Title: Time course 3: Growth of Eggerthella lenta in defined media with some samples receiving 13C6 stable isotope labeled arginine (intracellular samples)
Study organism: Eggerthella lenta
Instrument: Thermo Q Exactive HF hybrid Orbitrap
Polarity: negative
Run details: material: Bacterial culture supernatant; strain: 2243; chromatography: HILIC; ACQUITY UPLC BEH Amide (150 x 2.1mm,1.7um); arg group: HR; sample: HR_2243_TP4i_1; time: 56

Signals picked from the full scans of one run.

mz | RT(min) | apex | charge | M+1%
92.9200 | 6.21 | 2.3e4 | - | -
330.0694 | 6.21 | 2.1e4 | - | -
124.9841 | 6.22 | 1.6e5 | - | -
184.0325 | 6.22 | 7.3e4 | - | -
279.0576 | 6.22 | 4.9e4 | - | -
157.0134 | 6.22 | 4.5e4 | - | -
212.0209 | 6.22 | 1.9e4 | - | -
97.9651 | 6.22 | 1.8e4 | - | -
129.9946 | 6.22 | 1.4e4 | - | -
235.9538 | 6.22 | 1.3e4 | - | -
116.0718 | 6.24 | 1.0e5 | - | -
89.0245 | 6.25 | 1.3e5 | - | -
129.9758 | 6.25 | 7.9e4 | - | -
140.9862 | 6.25 | 7.0e4 | - | -
131.0908 | 6.25 | 1.9e4 | - | -
112.9887 | 6.25 | 1.8e4 | - | -
162.8755 | 6.27 | 1.9e4 | - | -
212.1292 | 6.27 | 1.4e4 | - | -
285.2037 | 6.28 | 4.4e4 | - | -
187.9061 | 6.28 | 2.1e4 | - | -
212.0178 | 6.28 | 2.1e4 | - | -
114.0197 | 6.29 | 1.4e4 | - | -
118.0510 | 6.31 | 1.3e5 | - | -
109.0295 | 6.31 | 3.7e4 | - | -
174.9562 | 6.31 | 2.7e4 | - | -
189.8118 | 6.31 | 2.4e4 | - | -
112.9643 | 6.31 | 2.0e4 | - | -
116.9959 | 6.31 | 1.3e4 | - | -
187.8708 | 6.32 | 1.6e4 | - | -
189.9079 | 6.36 | 2.0e4 | - | -
113.0086 | 6.36 | 1.5e4 | - | -
61.9970 | 6.37 | 4.9e4 | - | -
385.8740 | 6.37 | 2.2e4 | 1 | 38
330.8074 | 6.38 | 2.6e4 | - | -
104.9539 | 6.38 | 1.6e4 | - | -
160.8499 | 6.38 | 1.6e4 | - | -
191.9285 | 6.39 | 1.7e4 | - | -
472.8343 | 6.40 | 1.9e4 | - | -
273.8914 | 6.40 | 1.7e4 | - | -
145.0700 | 6.40 | 1.6e4 | - | -
130.0510 | 6.42 | 1.3e5 | - | -
111.0201 | 6.42 | 1.2e5 | 1 | 6
241.8992 | 6.42 | 1.1e5 | - | -
102.9569 | 6.42 | 5.2e4 | - | -
408.8236 | 6.42 | 5.0e4 | - | -
148.0438 | 6.42 | 3.3e4 | - | -
264.8819 | 6.42 | 1.4e4 | - | -
164.9571 | 6.42 | 1.4e4 | - | -
175.0014 | 6.42 | 1.3e4 | - | -
90.9879 | 6.43 | 5.6e4 | - | -
142.9818 | 6.43 | 2.4e4 | - | -
180.9732 | 6.43 | 1.9e4 | - | -
190.8818 | 6.43 | 1.3e4 | - | -
254.1247 | 6.44 | 1.4e4 | - | -
145.9918 | 6.46 | 2.3e4 | - | -
132.8959 | 6.47 | 1.4e4 | - | -
182.8967 | 6.49 | 8.6e4 | - | -
91.0053 | 6.49 | 5.6e4 | - | -
248.8874 | 6.49 | 3.4e4 | - | -
172.9580 | 6.49 | 2.5e4 | - | -
196.8945 | 6.49 | 2.2e4 | - | -
384.8465 | 6.49 | 1.5e4 | - | -
91.0087 | 6.49 | 1.5e4 | - | -
462.8055 | 6.49 | 1.4e4 | - | -
272.8831 | 6.49 | 1.4e4 | - | -
136.9098 | 6.50 | 1.1e5 | - | -
258.9160 | 6.50 | 9.0e4 | - | -
212.8849 | 6.50 | 6.4e4 | - | -
187.9065 | 6.50 | 3.9e4 | - | -
173.0044 | 6.50 | 3.2e4 | - | -
189.8090 | 6.50 | 2.9e4 | - | -
398.7949 | 6.50 | 2.8e4 | - | -
378.8104 | 6.50 | 2.4e4 | - | -
168.9811 | 6.50 | 1.9e4 | - | -
94.9171 | 6.50 | 1.5e4 | - | -
271.9217 | 6.50 | 1.4e4 | - | -
100.9050 | 6.50 | 1.3e4 | - | -
386.8416 | 6.52 | 1.1e5 | - | -
168.8871 | 6.52 | 8.2e4 | - | -
335.8914 | 6.52 | 7.2e4 | 1 | 15
326.9037 | 6.52 | 4.5e4 | - | -
170.8842 | 6.52 | 2.9e4 | - | -
122.9756 | 6.52 | 2.7e4 | - | -
187.8511 | 6.52 | 2.3e4 | - | -
316.8749 | 6.52 | 2.3e4 | - | -
208.9349 | 6.52 | 1.8e4 | - | -
394.8912 | 6.52 | 1.7e4 | - | -
168.8364 | 6.52 | 1.4e4 | - | -
403.8789 | 6.52 | 1.3e4 | - | -
223.9087 | 6.52 | 1.3e4 | - | -
98.9069 | 6.53 | 4.1e4 | - | -
92.9200 | 6.53 | 3.1e4 | - | -
186.8977 | 6.53 | 3.1e4 | - | -
189.9052 | 6.53 | 2.9e4 | - | -
331.9328 | 6.53 | 2.4e4 | - | -
245.8950 | 6.53 | 2.1e4 | - | -
91.0073 | 6.53 | 2.1e4 | - | -
341.8362 | 6.53 | 1.9e4 | - | -
91.0004 | 6.53 | 1.8e4 | - | -
289.8858 | 6.53 | 1.6e4 | - | -
138.8602 | 6.54 | 5.0e4 | - | -
138.9069 | 6.54 | 3.8e4 | - | -
194.9058 | 6.54 | 1.4e4 | - | -
218.8764 | 6.55 | 1.3e4 | - | -
243.8994 | 6.57 | 3.9e4 | - | -
126.8810 | 6.58 | 2.0e5 | - | -
128.8781 | 6.58 | 1.3e5 | - | -
119.9470 | 6.59 | 8.7e4 | - | -
164.7977 | 6.59 | 3.0e4 | - | -
164.8760 | 6.59 | 3.0e4 | - | -
159.8452 | 6.61 | 7.1e4 | - | -
228.0701 | 6.61 | 4.3e4 | - | -
318.8304 | 6.61 | 3.3e4 | - | -
255.7495 | 6.62 | 1.4e5 | - | -
199.8537 | 6.62 | 1.4e5 | - | -
257.7456 | 6.62 | 1.3e5 | - | -
162.8000 | 6.62 | 9.2e4 | - | -
265.8865 | 6.62 | 5.0e4 | - | -
302.3809 | 6.62 | 3.4e4 | - | -
217.8502 | 6.63 | 4.0e4 | - | -
199.7964 | 6.64 | 1.7e5 | - | -
234.8509 | 6.64 | 1.6e5 | - | -
301.8633 | 6.64 | 1.3e5 | - | -
63.9560 | 6.64 | 1.3e5 | - | -
220.8534 | 6.64 | 1.1e5 | - | -
223.8396 | 6.64 | 8.9e4 | - | -
72.9432 | 6.64 | 8.4e4 | - | -
191.8166 | 6.64 | 5.6e4 | - | -
64.9546 | 6.64 | 4.7e4 | - | -
64.9555 | 6.64 | 4.3e4 | - | -
287.8113 | 6.64 | 4.2e4 | - | -
87.9727 | 6.64 | 4.1e4 | - | -
283.8173 | 6.65 | 1.8e5 | - | -
199.7942 | 6.65 | 1.7e5 | - | -
177.8368 | 6.65 | 1.7e5 | - | -
64.4553 | 6.65 | 1.3e5 | - | -
178.8338 | 6.65 | 1.2e5 | - | -
82.9720 | 6.65 | 1.1e5 | - | -
64.4564 | 6.65 | 1.0e5 | - | -
198.5943 | 6.65 | 9.8e4 | - | -
63.9571 | 6.65 | 9.7e4 | - | -
197.0267 | 6.65 | 8.9e4 | - | -
158.8628 | 6.65 | 8.7e4 | - | -
222.8503 | 6.65 | 8.4e4 | - | -
196.5854 | 6.65 | 7.2e4 | - | -
195.0416 | 6.65 | 6.2e4 | - | -
220.8454 | 6.65 | 5.2e4 | - | -
254.8270 | 6.65 | 5.1e4 | - | -
184.8767 | 6.65 | 4.8e4 | - | -
222.8425 | 6.65 | 4.5e4 | - | -
142.9728 | 6.65 | 4.1e4 | - | -
170.8482 | 6.67 | 1.7e5 | - | -
263.8896 | 6.67 | 1.6e5 | - | -
202.8025 | 6.67 | 1.4e5 | - | -
166.8662 | 6.67 | 4.6e4 | - | -
90.9884 | 6.67 | 4.3e4 | - | -
166.8359 | 6.67 | 1.5e5 | - | -
168.8323 | 6.67 | 1.0e5 | - | -
132.9463 | 6.67 | 9.9e4 | - | -
70.9461 | 6.67 | 8.6e4 | - | -
78.9591 | 6.67 | 4.0e4 | - | -
96.9601 | 6.67 | 3.8e4 | - | -
110.8991 | 6.67 | 3.6e4 | - | -
91.0196 | 6.68 | 6.4e4 | - | -
96.9222 | 6.68 | 5.9e4 | - | -
223.9001 | 6.68 | 4.3e4 | - | -
129.9361 | 6.68 | 3.9e4 | - | -
150.8866 | 6.69 | 4.6e4 | - | -
176.0387 | 6.69 | 4.5e4 | - | -
230.9668 | 6.69 | 2.9e4 | - | -
102.0197 | 6.70 | 2.0e5 | - | -
118.0510 | 6.70 | 1.5e5 | - | -
206.8400 | 6.70 | 1.3e5 | - | -
208.8370 | 6.70 | 1.1e5 | - | -
221.9030 | 6.70 | 1.0e5 | - | -
195.7923 | 6.70 | 5.5e4 | - | -
93.0080 | 6.70 | 5.0e4 | - | -
129.0193 | 6.70 | 5.0e4 | - | -
201.7474 | 6.70 | 4.7e4 | - | -
152.8837 | 6.70 | 4.4e4 | - | -
131.0542 | 6.70 | 3.5e4 | - | -
153.8325 | 6.70 | 3.5e4 | - | -
88.0405 | 6.70 | 3.3e4 | - | -
172.8381 | 6.70 | 3.2e4 | - | -
193.7648 | 6.70 | 3.2e4 | - | -
177.8450 | 6.70 | 3.0e4 | - | -
211.8310 | 6.71 | 1.8e5 | - | -
130.0510 | 6.71 | 1.7e5 | - | -
192.0668 | 6.71 | 1.7e5 | - | -
165.8440 | 6.71 | 1.7e5 | - | -
417.6442 | 6.71 | 1.4e5 | - | -
111.0201 | 6.71 | 1.2e5 | - | -
119.9470 | 6.71 | 6.1e4 | - | -
154.9283 | 6.71 | 5.9e4 | - | -
129.8673 | 6.71 | 5.7e4 | - | -
133.0668 | 6.71 | 4.3e4 | - | -
123.8779 | 6.71 | 4.0e4 | - | -
88.0041 | 6.71 | 3.0e4 | - | -
443.6787 | 6.72 | 1.9e5 | - | -
440.6612 | 6.72 | 1.3e5 | - | -
438.6643 | 6.72 | 1.2e5 | - | -
437.6876 | 6.72 | 1.2e5 | - | -
467.7160 | 6.72 | 1.0e5 | - | -
471.7098 | 6.72 | 9.3e4 | - | -
442.6582 | 6.72 | 9.3e4 | - | -
161.9137 | 6.72 | 6.4e4 | - | -
445.6756 | 6.72 | 6.4e4 | - | -
217.8542 | 6.72 | 5.6e4 | - | -
436.6670 | 6.72 | 4.0e4 | - | -
272.7682 | 6.72 | 3.5e4 | - | -
188.9333 | 6.72 | 3.1e4 | - | -
94.9807 | 6.72 | 2.7e4 | - | -
191.8583 | 6.72 | 2.4e4 | - | -
197.8618 | 6.73 | 1.8e5 | - | -
195.8641 | 6.73 | 1.6e5 | - | -
465.7191 | 6.73 | 5.5e4 | - | -
469.7129 | 6.75 | 1.2e5 | - | -
172.8677 | 6.75 | 7.6e4 | - | -
183.8346 | 6.75 | 7.0e4 | - | -
213.8736 | 6.75 | 4.1e4 | - | -
128.8782 | 6.75 | 3.9e4 | - | -
183.8715 | 6.75 | 3.5e4 | - | -
122.9048 | 6.75 | 1.7e4 | - | -
121.9046 | 6.75 | 1.7e5 | - | -
164.8975 | 6.75 | 1.2e5 | - | -
114.9341 | 6.75 | 1.1e5 | - | -
138.8815 | 6.75 | 1.0e5 | - | -
174.8871 | 6.75 | 7.9e4 | - | -
253.7942 | 6.75 | 7.6e4 | - | -
140.8786 | 6.75 | 6.2e4 | - | -
120.9077 | 6.75 | 5.6e4 | - | -
189.8579 | 6.75 | 4.5e4 | - | -
256.8465 | 6.75 | 4.2e4 | - | -
166.8946 | 6.75 | 4.1e4 | - | -
301.7277 | 6.75 | 4.0e4 | - | -
208.8250 | 6.75 | 3.4e4 | - | -
184.0075 | 6.75 | 3.4e4 | - | -
196.8951 | 6.75 | 2.9e4 | - | -
153.8353 | 6.75 | 2.5e4 | - | -
143.8653 | 6.75 | 1.5e4 | - | -
299.7306 | 6.76 | 1.7e5 | - | -
277.7702 | 6.76 | 1.7e5 | - | -
279.7673 | 6.76 | 1.5e5 | - | -
167.8368 | 6.76 | 1.3e5 | - | -
241.7937 | 6.76 | 9.1e4 | - | -
243.7904 | 6.76 | 6.6e4 | - | -
187.8610 | 6.76 | 6.0e4 | - | -
281.7644 | 6.76 | 5.1e4 | - | -
224.8272 | 6.76 | 4.8e4 | - | -
222.8301 | 6.76 | 4.5e4 | - | -
235.8279 | 6.76 | 3.7e4 | - | -
246.8477 | 6.76 | 2.6e4 | - | -
64.9546 | 6.76 | 2.0e4 | - | -
156.0125 | 6.76 | 1.6e4 | - | -
169.8341 | 6.77 | 1.7e5 | - | -
200.8589 | 6.77 | 1.4e5 | - | -
170.8708 | 6.77 | 1.0e5 | - | -
257.8125 | 6.77 | 9.7e4 | - | -
171.8315 | 6.77 | 8.9e4 | - | -
192.9003 | 6.77 | 8.4e4 | - | -
244.8491 | 6.77 | 7.9e4 | - | -
275.8799 | 6.77 | 7.0e4 | - | -
225.8976 | 6.77 | 6.5e4 | - | -
319.8274 | 6.77 | 5.2e4 | - | -
91.0204 | 6.77 | 4.4e4 | - | -
201.8589 | 6.77 | 3.7e4 | - | -
196.8772 | 6.77 | 3.3e4 | - | -
266.8512 | 6.77 | 3.3e4 | - | -
232.9320 | 6.77 | 2.9e4 | - | -
184.8764 | 6.77 | 2.7e4 | - | -
207.9313 | 6.77 | 2.1e4 | - | -
158.0459 | 6.77 | 1.3e4 | - | -
102.9320 | 6.79 | 2.0e5 | - | -
215.8769 | 6.79 | 2.0e5 | - | -
129.9364 | 6.79 | 1.6e5 | - | -
132.9002 | 6.79 | 1.3e5 | - | -
194.9059 | 6.79 | 1.2e5 | - | -
137.8918 | 6.79 | 1.2e5 | - | -
177.9032 | 6.79 | 1.0e5 | - | -
328.8105 | 6.79 | 1.0e5 | - | -
108.9020 | 6.79 | 9.7e4 | - | -
110.8990 | 6.79 | 5.1e4 | - | -
160.9355 | 6.79 | 4.7e4 | - | -
187.9419 | 6.79 | 4.6e4 | - | -
171.9319 | 6.79 | 3.5e4 | - | -
138.8901 | 6.79 | 3.5e4 | - | -
175.9247 | 6.79 | 2.6e4 | - | -
287.0442 | 6.80 | 1.6e5 | 1 | 19
203.0827 | 6.80 | 1.1e5 | - | -
174.9262 | 6.80 | 8.2e4 | - | -
68.9958 | 6.80 | 7.2e4 | - | -
371.0057 | 6.80 | 7.0e4 | - | -
165.0226 | 6.80 | 4.6e4 | - | -
105.9895 | 6.80 | 4.0e4 | - | -
200.8900 | 6.80 | 3.8e4 | - | -
120.9278 | 6.80 | 3.6e4 | - | -
102.9379 | 6.80 | 3.3e4 | - | -
246.9944 | 6.80 | 2.4e4 | - | -
97.9314 | 6.80 | 2.2e4 | - | -
83.9309 | 6.80 | 2.0e4 | - | -
233.1549 | 6.80 | 1.4e4 | - | -
286.8537 | 6.81 | 4.7e4 | - | -
370.8151 | 6.81 | 4.4e4 | - | -
358.8516 | 6.81 | 1.9e4 | - | -
212.0179 | 6.81 | 1.3e4 | - | -
248.0332 | 6.82 | 5.0e4 | - | -
128.9342 | 6.83 | 1.6e5 | - | -
300.8787 | 6.83 | 1.3e4 | - | -
132.9235 | 6.85 | 9.3e4 | - | -
202.9291 | 6.85 | 7.8e4 | - | -
378.2037 | 6.85 | 5.4e4 | - | -
158.9391 | 6.85 | 2.2e4 | - | -
632.7288 | 6.85 | 1.1e5 | 1 | 11
466.8036 | 6.85 | 9.3e4 | - | -
718.6886 | 6.85 | 5.2e4 | 1 | 26
886.6113 | 6.85 | 3.8e4 | 1 | 19
759.6712 | 6.85 | 3.5e4 | 1 | 46
717.6912 | 6.85 | 3.4e4 | - | -
842.6326 | 6.85 | 3.3e4 | - | -
758.6715 | 6.85 | 1.8e4 | - | -
804.6483 | 6.85 | 1.6e4 | - | -
382.8420 | 6.87 | 1.5e5 | 1 | 6
130.9296 | 6.87 | 2.8e4 | - | -
128.5480 | 6.87 | 2.4e4 | - | -
129.3731 | 6.87 | 2.1e4 | - | -
130.9846 | 6.87 | 2.0e4 | - | -
132.9618 | 6.87 | 1.5e4 | - | -
552.7640 | 6.88 | 1.5e4 | - | -
716.6904 | 6.89 | 7.7e4 | - | -
634.7270 | 6.89 | 6.1e4 | - | -
800.6522 | 6.89 | 5.5e4 | 1 | 82
884.6140 | 6.89 | 3.8e4 | 1 | 60
381.8475 | 6.89 | 3.1e4 | - | -
843.6333 | 6.89 | 2.8e4 | 1 | 74
465.8089 | 6.89 | 2.0e4 | - | -
91.0003 | 6.89 | 1.9e4 | - | -
636.7259 | 6.89 | 1.4e4 | - | -
102.0197 | 6.94 | 1.5e5 | - | -
90.9884 | 6.94 | 4.5e4 | - | -
91.0202 | 6.94 | 4.4e4 | - | -
91.0003 | 6.94 | 1.9e4 | - | -
406.1048 | 6.95 | 1.4e5 | - | -
186.0228 | 6.95 | 1.1e5 | - | -
360.0993 | 6.95 | 7.4e4 | - | -
214.0489 | 6.95 | 6.3e4 | - | -
213.0100 | 6.95 | 5.7e4 | - | -
275.0101 | 6.95 | 3.3e4 | - | -
321.0155 | 6.95 | 2.9e4 | - | -
293.1762 | 6.95 | 1.8e4 | - | -
231.0130 | 6.95 | 1.7e4 | - | -
490.7305 | 6.95 | 1.4e4 | - | -
286.8538 | 6.97 | 4.0e4 | - | -
165.0226 | 6.97 | 3.5e4 | - | -
370.8152 | 6.97 | 3.1e4 | - | -
128.0717 | 6.97 | 1.6e4 | - | -
406.7689 | 6.97 | 1.6e4 | - | -
456.7745 | 6.97 | 1.5e4 | - | -
132.0125 | 6.98 | 8.5e4 | - | -
454.7766 | 6.98 | 2.0e4 | - | -
288.8512 | 6.98 | 1.8e4 | - | -
364.8701 | 6.99 | 2.0e4 | - | -
372.8125 | 6.99 | 1.9e4 | - | -
368.8128 | 7.00 | 2.9e4 | - | -
120.9278 | 7.00 | 2.5e4 | - | -
313.8727 | 7.00 | 1.3e4 | - | -
89.0245 | 7.01 | 1.5e5 | - | -
115.9434 | 7.01 | 1.3e5 | - | -
144.9552 | 7.01 | 6.5e4 | - | -
442.8131 | 7.01 | 2.9e4 | - | -
215.9740 | 7.01 | 2.7e4 | - | -
137.0357 | 7.01 | 1.9e4 | - | -
444.8129 | 7.01 | 1.8e4 | - | -
196.9471 | 7.01 | 1.5e4 | - | -
118.9307 | 7.03 | 7.9e4 | - | -
145.9498 | 7.03 | 7.1e4 | - | -
115.9151 | 7.03 | 4.5e4 | - | -
358.8515 | 7.03 | 4.3e4 | - | -
144.9293 | 7.03 | 3.9e4 | - | -
360.8516 | 7.03 | 2.8e4 | - | -
276.8901 | 7.03 | 2.2e4 | - | -
128.9342 | 7.03 | 1.4e4 | - | -
218.9637 | 7.03 | 1.3e4 | - | -
200.8900 | 7.04 | 7.6e4 | - | -
280.9086 | 7.04 | 2.4e4 | - | -
147.9473 | 7.04 | 1.3e4 | - | -
115.9126 | 7.05 | 1.8e4 | - | -
136.8629 | 7.05 | 1.7e4 | - | -
108.9020 | 7.05 | 1.4e4 | - | -
348.8221 | 7.05 | 1.3e4 | - | -
115.9430 | 7.07 | 1.3e5 | - | -
132.8679 | 7.07 | 5.0e4 | - | -
328.8104 | 7.08 | 1.5e5 | 1 | 21
100.9515 | 7.08 | 1.0e5 | - | -
162.9399 | 7.08 | 2.7e4 | - | -
164.8976 | 7.08 | 2.1e4 | - | -
215.8688 | 7.08 | 1.4e4 | - | -
217.8802 | 7.10 | 2.6e4 | - | -
190.8612 | 7.10 | 2.3e4 | - | -
192.9002 | 7.10 | 1.8e4 | - | -
170.8709 | 7.10 | 1.6e4 | - | -
